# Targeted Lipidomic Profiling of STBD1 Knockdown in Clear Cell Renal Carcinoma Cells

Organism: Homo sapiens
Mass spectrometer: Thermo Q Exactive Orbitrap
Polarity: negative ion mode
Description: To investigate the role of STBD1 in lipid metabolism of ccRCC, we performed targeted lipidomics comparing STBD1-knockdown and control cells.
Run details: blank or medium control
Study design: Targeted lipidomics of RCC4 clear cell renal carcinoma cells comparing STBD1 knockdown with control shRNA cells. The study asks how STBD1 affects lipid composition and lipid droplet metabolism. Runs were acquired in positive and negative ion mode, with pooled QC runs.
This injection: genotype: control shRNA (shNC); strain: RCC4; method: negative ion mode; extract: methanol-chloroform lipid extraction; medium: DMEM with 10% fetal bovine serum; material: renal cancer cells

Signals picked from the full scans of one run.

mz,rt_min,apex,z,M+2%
656.669,19.33,1.3e4,-,-
265.839,19.33,1.1e4,-,-
300.885,19.36,1.7e4,-,-
443.912,19.36,1.3e4,-,-
270.158,19.36,1.2e4,-,-
461.882,19.38,1.5e4,-,-
658.666,19.38,1.2e4,-,-
635.758,19.38,1.2e4,-,-
251.092,19.41,1.2e4,-,-
652.802,19.41,1.2e4,-,-
516.190,19.44,1.7e4,-,-
565.773,19.44,1.4e4,-,-
414.805,19.46,3.2e4,-,-
439.827,19.46,1.7e4,-,-
222.158,19.46,1.2e4,-,-
606.741,19.49,2.5e4,-,-
254.001,19.49,1.7e4,-,-
610.736,19.52,2.2e4,-,-
812.701,19.52,1.1e4,-,-
576.783,19.54,1.1e4,-,-
538.057,19.54,1.1e4,-,-
497.786,19.57,1.5e4,-,-
271.155,19.57,1.3e4,-,-
713.774,19.57,1.2e4,-,-
275.150,19.57,1.1e4,-,-
288.859,19.59,6.9e4,-,-
209.833,19.59,6.5e4,-,-
329.234,19.59,1.3e4,-,-
428.070,19.59,1.3e4,-,-
209.082,19.59,1.2e4,-,-
239.761,19.59,1.1e4,-,-
250.145,19.59,1.1e4,-,-
368.872,19.59,1.1e4,-,-
1265.981,19.62,2.0e4,-,-
457.318,19.62,1.7e4,-,-
625.729,19.62,1.2e4,-,-
703.745,19.62,1.1e4,-,-
666.697,19.67,1.9e4,-,-
255.922,19.67,1.6e4,-,-
221.082,19.67,1.4e4,-,-
211.061,19.67,1.2e4,-,-
285.171,19.70,1.3e4,-,-
820.733,19.70,1.2e4,-,-
511.884,19.70,1.2e4,-,-
281.212,19.70,1.2e4,-,-
400.909,19.73,1.1e4,-,-
388.929,19.75,1.8e4,-,-
431.795,19.75,1.5e4,-,-
652.802,19.75,1.4e4,-,-
406.773,19.75,1.2e4,-,-
590.678,19.78,1.6e4,-,-
730.817,19.78,1.6e4,-,-
343.249,19.78,1.4e4,-,-
529.870,19.78,1.2e4,-,-
212.849,19.78,1.1e4,-,-
219.891,19.80,1.1e5,-,-
331.177,19.80,1.7e4,-,-
309.172,19.80,1.6e4,-,-
203.844,19.80,1.5e4,-,-
325.907,19.80,1.4e4,-,-
555.806,19.80,1.4e4,-,-
701.809,19.80,1.3e4,-,-
359.875,19.80,1.2e4,-,-
366.875,19.83,5.9e4,-,-
424.834,19.83,5.0e4,-,-
684.757,19.83,3.1e4,-,-
344.820,19.83,2.5e4,-,-
441.824,19.83,2.1e4,-,-
577.799,19.83,1.8e4,-,-
606.196,19.83,1.5e4,-,-
340.940,19.83,1.5e4,-,-
298.247,19.83,1.2e4,-,-
723.802,19.83,1.1e4,-,-
295.155,19.83,1.1e4,-,-
384.897,19.83,1.1e4,-,-
534.833,19.83,1.1e4,-,-
313.881,19.86,3.2e4,-,-
522.137,19.86,2.2e4,-,-
514.894,19.86,1.2e4,-,-
347.849,19.86,1.2e4,-,-
239.165,19.86,1.2e4,-,-
443.302,19.88,1.4e4,-,-
518.186,19.88,1.3e4,-,-
429.798,19.88,1.1e4,-,-
608.739,19.91,3.5e4,-,-
484.790,19.91,2.6e4,-,-
542.748,19.91,2.6e4,-,-
251.787,19.91,1.8e4,-,-
284.174,19.91,1.6e4,-,-
382.284,19.91,1.2e4,-,-
574.786,19.91,1.2e4,-,-
422.837,19.94,5.5e4,-,-
497.106,19.94,1.8e4,-,-
497.138,19.94,1.6e4,-,-
520.140,19.96,6.6e4,-,-
456.132,19.96,2.7e4,-,-
272.096,19.96,2.1e4,-,-
279.164,19.96,1.4e4,-,-
209.082,19.96,1.3e4,-,-
208.098,19.96,1.1e4,-,-
